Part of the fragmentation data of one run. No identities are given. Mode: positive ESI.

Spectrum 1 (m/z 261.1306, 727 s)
261.1312:999 256.8844:51 214.2240:48 202.1225:47 184.1019:43 179.1045:49 169.9941:47 142.0624:50 135.9900:51

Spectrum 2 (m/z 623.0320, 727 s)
623.0295:999 621.4214:113 620.7046:122 558.0147:511 541.0059:121 540.0065:976 477.9869:500 475.9916:257 455.9864:288 415.9712:240 413.9739:148 393.9687:287 351.9579:191 331.9538:247 300.3259:182 290.9243:99 289.9402:136 125.9950:83

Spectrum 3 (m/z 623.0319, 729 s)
623.0330:960 558.0165:287 541.0125:181 540.0040:999 477.9875:375 475.9961:328 457.9796:118 455.9860:210 415.9723:135 413.9742:147 393.9709:238 373.9599:52 352.9365:58 331.9545:138 300.3253:57 290.9324:70 289.9392:89 269.9345:75

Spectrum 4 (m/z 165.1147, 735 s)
163.1025:195 162.0928:48 149.0871:81 148.0874:123 146.0757:64 140.0827:65 132.1020:59 125.0881:50 124.0890:999 124.0687:44 123.0812:138 122.0755:160 107.0637:360

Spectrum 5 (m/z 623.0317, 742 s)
623.0308:999 559.0157:55 558.0158:314 541.0097:143 540.0055:922 477.9881:414 475.9932:238 457.9807:67 455.9876:189 415.9724:151 413.9775:136 393.9688:206 373.9627:45 351.9591:79 331.9538:100 289.9460:63 269.9388:46 125.9941:50

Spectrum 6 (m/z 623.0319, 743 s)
623.0322:999 558.0165:319 541.0091:131 540.0057:908 477.9884:379 475.9935:219 457.9802:59 455.9865:176 415.9736:165 413.9766:112 393.9700:199 373.9661:45 353.9562:53 351.9598:75 333.9493:48 331.9533:118 289.9416:73 287.9479:41

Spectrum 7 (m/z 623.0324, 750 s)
623.0319:829 558.0156:370 541.0088:124 540.0058:999 477.9886:378 475.9934:219 457.9831:69 455.9866:202 415.9722:117 413.9755:154 393.9699:231 353.9572:43 351.9593:90 331.9534:117 291.9397:47 289.9436:64 287.9481:44 269.9360:42

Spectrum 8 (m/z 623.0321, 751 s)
623.0317:899 558.0166:330 541.0079:122 540.0060:999 478.9890:49 477.9889:360 475.9938:235 457.9817:70 455.9866:191 415.9713:148 413.9749:151 395.9650:47 393.9695:210 353.9551:54 351.9592:96 331.9524:116 329.9562:48 289.9419:73

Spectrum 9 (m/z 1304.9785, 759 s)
1304.9794:284 865.2021:39 831.5435:45 713.9708:54 711.9462:65 705.9733:76 704.9538:49 703.9601:623 702.9629:200 701.9628:999 686.9476:47 685.9450:54 683.9470:154 623.0391:41 622.0270:198 602.0347:45 284.9240:51 230.8822:50

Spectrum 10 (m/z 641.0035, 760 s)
641.0063:177 631.9972:64 622.0287:137 603.0255:167 602.0197:999 584.6295:67 582.0222:109 570.7007:72 562.0081:86 539.9326:63 520.0099:84 514.6693:64 495.4898:73 481.2107:70 310.9558:65 257.0661:75 250.9438:84 192.9122:76

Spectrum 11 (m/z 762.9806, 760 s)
740.9518:132 739.9805:480 739.9178:106 722.9717:104 721.9544:503 705.9605:164 696.9835:136 695.9777:999 678.9689:135 677.9587:412 675.9808:97 622.0239:120 603.0263:107 602.0224:536 540.0016:365 457.9894:92 455.9872:96 393.9795:90

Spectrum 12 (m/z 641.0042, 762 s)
641.0070:87 637.9688:95 622.0320:59 603.0406:171 602.0209:999 582.0164:97 562.0064:98 540.0108:79 529.7857:59 518.0034:55 503.8614:48 438.3167:49 405.3129:54 393.9791:48 218.9203:48 189.0131:54 180.0188:48 158.9256:55

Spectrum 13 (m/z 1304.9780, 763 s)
1304.9769:283 804.1498:36 752.4694:33 729.9437:33 713.9612:44 712.9931:33 711.9623:80 704.9680:46 703.9528:424 702.9630:139 701.9642:999 701.8958:82 685.9537:49 683.9527:273 645.0192:36 623.0293:61 622.0296:108 588.5209:34

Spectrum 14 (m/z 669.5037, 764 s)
659.9595:25 624.0193:28 623.0333:208 622.0278:999 618.9736:41 603.0314:36 602.0159:126 582.0203:44 558.8301:30 540.0048:173 519.9958:37 477.9956:57 455.9697:30 393.9699:81 291.9470:48 266.9136:38 250.9394:32 237.9194:25

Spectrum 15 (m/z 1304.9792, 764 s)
1304.9760:282 964.7638:45 713.9553:52 712.9632:39 711.9552:93 705.9711:39 704.9753:102 703.9577:443 703.0010:94 702.9569:208 701.9638:999 685.9512:63 683.9515:225 683.8606:39 664.3705:42 623.0371:97 622.0297:215 589.8151:44

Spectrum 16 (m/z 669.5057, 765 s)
649.0136:44 646.6755:22 640.9942:30 624.0275:39 623.0324:210 622.0311:999 621.9455:46 606.2285:25 603.0275:20 602.0283:99 601.9843:35 540.0081:118 520.0081:21 519.0166:24 477.9909:26 266.9152:26 145.0438:22

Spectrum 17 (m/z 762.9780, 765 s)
740.9679:122 739.9611:606 723.9531:133 722.9562:161 721.9592:484 713.9791:153 705.9882:193 696.9805:222 695.9743:999 693.9626:134 678.9724:151 677.9741:561 676.9633:112 622.0290:213 602.0226:437 539.9987:299 502.0037:130 477.9724:107

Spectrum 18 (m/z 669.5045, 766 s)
648.9790:24 639.4955:20 624.0496:46 623.0310:219 622.0297:999 604.0236:37 603.0247:36 602.0211:171 582.0139:61 561.9977:22 540.9955:25 540.0087:72 485.9789:21 477.9988:28

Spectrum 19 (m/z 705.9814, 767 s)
705.9847:508 685.9799:115 645.0128:123 644.0098:999 629.9311:78 622.0177:160 602.0237:336 596.2664:84 582.0230:96 544.3459:62 518.0010:84 477.9969:68 469.6729:61 373.9657:66 351.9488:88 308.9394:75 125.0996:61 95.0918:81

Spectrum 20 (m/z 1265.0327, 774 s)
1106.1929:45 1014.2401:44 979.3975:55 933.7093:64 906.8501:47 902.3722:45 814.4046:83 809.0970:45 762.9958:74 705.9980:51 646.0223:87 645.0187:150 644.0120:999 622.0275:273 568.7172:44 463.1298:48 197.0775:46

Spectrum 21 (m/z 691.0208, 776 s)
675.9452:106 673.9530:105 649.9977:76 648.9904:169 639.9869:70 638.9764:79 622.0340:80 603.0197:186 602.0236:999 583.0240:72 582.0189:153 562.0140:119 540.0046:919 519.9993:211 477.9860:177 475.9900:120 455.9878:107 393.9727:68

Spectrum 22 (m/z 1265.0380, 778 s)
1129.0052:45 1008.2780:55 983.8129:45 914.4116:54 885.2097:47 865.1017:54 858.0704:51 835.8879:48 750.3883:50 645.0134:228 644.0088:999 643.9556:118 623.0261:103 622.0392:287 291.9075:47

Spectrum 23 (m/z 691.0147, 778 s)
675.9619:74 673.9540:80 649.9953:99 648.9902:162 638.9846:58 622.0275:101 603.0253:208 602.0250:999 582.0184:173 541.0022:89 540.0071:884 519.9977:206 478.9777:55 477.9875:236 457.9798:128 455.9869:106 415.9706:95 414.9598:56

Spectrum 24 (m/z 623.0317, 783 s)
623.0329:928 558.0172:354 541.0093:120 540.0057:999 478.9879:55 477.9886:420 475.9919:255 457.9848:64 455.9869:210 415.9718:134 413.9757:158 393.9698:243 353.9548:50 351.9603:100 331.9536:127 290.9276:47 289.9427:65 269.9370:49

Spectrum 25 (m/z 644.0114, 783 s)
644.0076:999 639.9666:78 603.0300:95 602.0204:999 582.0143:134 561.9983:71 542.0108:61 540.0239:99 519.0035:59 518.0012:96 393.9628:81 354.9566:51 352.9374:84 331.9564:63 316.9570:47 299.9684:53 288.9691:48 191.9604:54

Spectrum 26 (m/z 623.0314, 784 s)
623.0316:941 558.0167:319 541.0080:108 540.0052:999 478.9876:47 477.9893:390 475.9928:227 457.9828:56 455.9870:185 415.9731:131 413.9758:136 393.9701:223 353.9544:46 351.9594:105 331.9533:125 290.9275:41 289.9427:65 287.9474:41

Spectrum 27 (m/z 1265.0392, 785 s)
1169.6943:42 1002.3793:41 841.2310:41 646.0234:72 645.0063:134 644.0069:999 643.7315:44 623.0328:44 622.0222:233

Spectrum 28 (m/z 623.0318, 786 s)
623.0316:945 559.0186:46 558.0161:321 541.0084:116 540.0056:999 478.9861:53 477.9889:416 475.9918:225 457.9827:61 455.9857:180 415.9714:136 413.9755:143 395.9648:48 393.9688:210 351.9589:79 331.9532:115 289.9436:74 287.9461:57

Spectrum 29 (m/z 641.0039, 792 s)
641.0089:131 637.9758:58 631.4640:46 619.9681:76 618.0126:40 604.0391:47 603.0145:135 602.0270:999 582.0237:102 562.0245:40 540.0128:115 532.7091:48 455.9886:74 393.9735:41 319.9886:39 288.9767:39 204.9384:55 191.8605:45

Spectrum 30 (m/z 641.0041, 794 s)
641.0092:146 637.9785:106 622.0338:117 614.7104:46 604.0261:57 603.0296:173 602.0214:999 601.9510:55 595.9603:54 582.0112:190 539.9951:114 522.0230:43 518.0148:90 499.7092:42 453.3925:44 391.9857:42 266.9976:56

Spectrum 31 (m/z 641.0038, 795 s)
637.9604:82 631.0402:70 619.9770:65 603.0253:323 602.0216:999 582.0114:71 540.0121:79 538.0233:67 521.9966:49 518.0042:44 478.0136:93 455.9828:54 449.0701:57 402.9574:58 371.9758:42 333.9426:67 183.9521:49

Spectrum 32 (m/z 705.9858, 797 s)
705.9872:547 685.9735:98 649.7526:64 645.0210:107 644.9500:47 644.0150:999 622.0145:93 611.9882:48 602.0272:321 583.0390:52 582.0236:216 518.0142:57 458.9991:50 411.0824:48 397.9750:47 259.1626:54 229.0352:54 218.0399:48

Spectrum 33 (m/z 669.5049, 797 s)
641.4857:24 624.0323:43 623.0298:180 622.0283:999 621.9160:25 619.6639:37 619.4954:26 602.0244:113 582.0098:45 539.9982:32 523.9497:28 479.0436:30 425.8976:24 416.9653:30 415.9864:25 396.9737:26 389.9816:24 115.9607:24

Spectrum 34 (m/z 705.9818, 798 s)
705.9812:559 686.9603:62 685.9729:166 659.9992:77 657.9686:60 646.0176:64 645.0072:277 644.9613:83 644.0095:999 622.0538:71 602.0262:457 582.0414:74 582.0043:104 564.0146:78 553.9762:69 533.0705:72 518.0105:102 191.0221:65

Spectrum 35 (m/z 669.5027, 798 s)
649.0425:28 649.0043:58 648.9565:35 641.0256:24 640.9879:38 623.0326:188 622.0308:999 602.0229:102 566.2949:30 559.0236:25 558.0220:24 540.0056:34 520.0042:38 455.9804:34 448.8690:31 233.9062:23

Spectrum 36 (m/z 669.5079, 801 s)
648.4818:52 638.9845:29 623.0374:254 622.0307:999 619.9681:36 603.0580:38 602.0262:159 559.0294:40 540.0060:134 477.9897:46 475.9928:49 393.9695:32 352.1969:27 351.9658:34 331.1920:28 232.9869:27 218.9226:30 171.9492:40

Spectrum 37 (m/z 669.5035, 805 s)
641.0175:96 638.9861:53 624.0289:61 623.0275:232 622.0276:999 602.0213:151 582.0090:41 558.0392:49 558.0035:72 541.0110:48 540.0065:258 477.9858:59 455.9900:49 393.9727:55 389.8180:38 348.9995:43 291.9459:46 286.9512:38

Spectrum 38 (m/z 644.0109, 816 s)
644.0118:999 639.9875:61 637.9799:90 618.0048:59 604.0254:90 603.0211:126 602.0758:77 602.0169:601 597.9644:93 582.0104:125 561.9935:86 536.6599:60 520.0061:77 519.9674:54 519.0009:71 394.9555:55 340.9088:58 238.9325:55

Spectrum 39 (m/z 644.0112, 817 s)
644.0101:999 640.9779:77 619.9807:76 603.0439:147 603.0096:92 602.0909:82 602.0227:689 597.9814:84 582.0128:181 562.0167:143 542.0115:91 540.0147:104 477.9960:123 455.9881:91 373.9732:82 361.4264:67 331.2144:65 270.0020:64

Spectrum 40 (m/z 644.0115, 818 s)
644.0107:999 641.0132:113 637.9980:70 622.0259:52 619.9697:114 602.0236:663 582.0216:105 562.0087:96 518.0006:139 479.9857:49 457.9699:57 455.9907:54 398.7297:57 393.9760:73 308.9301:53 287.9518:59 277.9797:50 183.9585:51

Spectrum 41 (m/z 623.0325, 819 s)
623.0316:999 558.0162:327 541.0094:118 540.0056:937 477.9888:355 475.9923:200 457.9815:60 455.9870:173 415.9721:116 413.9743:127 393.9696:185 373.9644:43 353.9540:49 351.9595:67 333.9491:38 331.9534:101 289.9426:46 269.9364:40

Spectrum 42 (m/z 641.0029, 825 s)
640.9958:248 638.9904:59 638.9296:41 604.0393:56 603.0273:120 602.0258:999 582.0077:46 570.7363:60 539.9827:47 520.0068:44 518.0092:64 475.0807:48 464.4290:41 435.9687:43 381.0344:61 282.0644:66 204.9686:61

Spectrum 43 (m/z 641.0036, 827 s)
640.9982:90 619.9639:36 604.7780:32 603.0292:208 602.0208:999 583.0159:46 582.0000:73 540.9893:40 539.9966:59 518.0178:38 455.9933:41 393.9711:32 384.8456:41 353.9800:54 310.9466:38

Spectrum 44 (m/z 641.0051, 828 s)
641.0052:122 639.0333:41 604.0110:61 603.0367:57 602.0220:999 583.0251:31 582.0374:62 581.9981:87 539.9677:38 539.0279:36 512.4808:32 477.9963:32 436.9467:37 357.1489:37 349.9925:31 334.9109:45 330.9884:34 287.9450:38

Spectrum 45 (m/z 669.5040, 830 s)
624.0417:47 623.0262:202 622.0281:999 621.9619:61 602.0347:133 582.0137:37 567.8841:35 540.0115:67 520.0074:45 478.9964:42 477.9848:64 455.9821:78 413.9711:64 393.9631:59 347.1753:34 331.9542:49 291.9322:62 257.9236:37

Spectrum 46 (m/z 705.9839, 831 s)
705.9834:708 703.9799:60 685.9894:59 645.0093:115 644.0121:999 622.0148:89 603.0502:56 602.0286:563 583.0225:85 582.0239:151 540.0010:54 456.8734:52 415.9724:55 398.9633:55 394.9905:51 393.9023:51 332.0063:74 161.0152:55

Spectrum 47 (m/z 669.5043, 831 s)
648.9733:43 624.0220:67 623.0357:211 622.0282:999 621.9564:52 602.0255:265 583.0189:40 582.0069:38 539.9992:126 432.8178:38 387.9190:39 312.8138:40 306.0121:41 238.8788:45 154.0645:59

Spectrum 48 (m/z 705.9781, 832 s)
705.9779:811 686.9609:80 685.9753:190 665.9708:86 663.9462:68 645.0011:325 644.0097:999 622.0180:91 603.0314:84 602.0180:617 582.0195:168 517.9987:72 394.0229:82 390.0740:63 373.9742:59 269.1027:61 245.0747:60 233.0100:59

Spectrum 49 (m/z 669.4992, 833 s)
623.0374:182 622.0270:999 619.8949:46 602.0342:199 540.0022:164 477.9832:89 457.9972:51 455.9948:178 439.1483:48 415.9869:54 373.9439:43 349.9501:59 349.2287:54 302.8435:47 290.9851:46 150.9436:48 127.0620:45

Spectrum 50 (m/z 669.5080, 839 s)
649.0094:53 640.9984:34 623.0322:255 622.0303:999 603.0314:80 602.0281:194 549.3864:53 540.0016:130 355.0983:34 333.9515:34 99.9876:31

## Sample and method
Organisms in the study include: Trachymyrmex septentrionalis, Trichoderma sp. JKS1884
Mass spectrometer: maXis
Extract: dichloromethane:methanol 2:1
Material: fungus garden
Treatment: untreated (dry)
Time: day 4
Project: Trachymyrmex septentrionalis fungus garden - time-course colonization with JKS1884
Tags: Fungal garden, Ants, Trachymyrmex septentrionalis, Fungus-growing ants, Trichoderma sp.
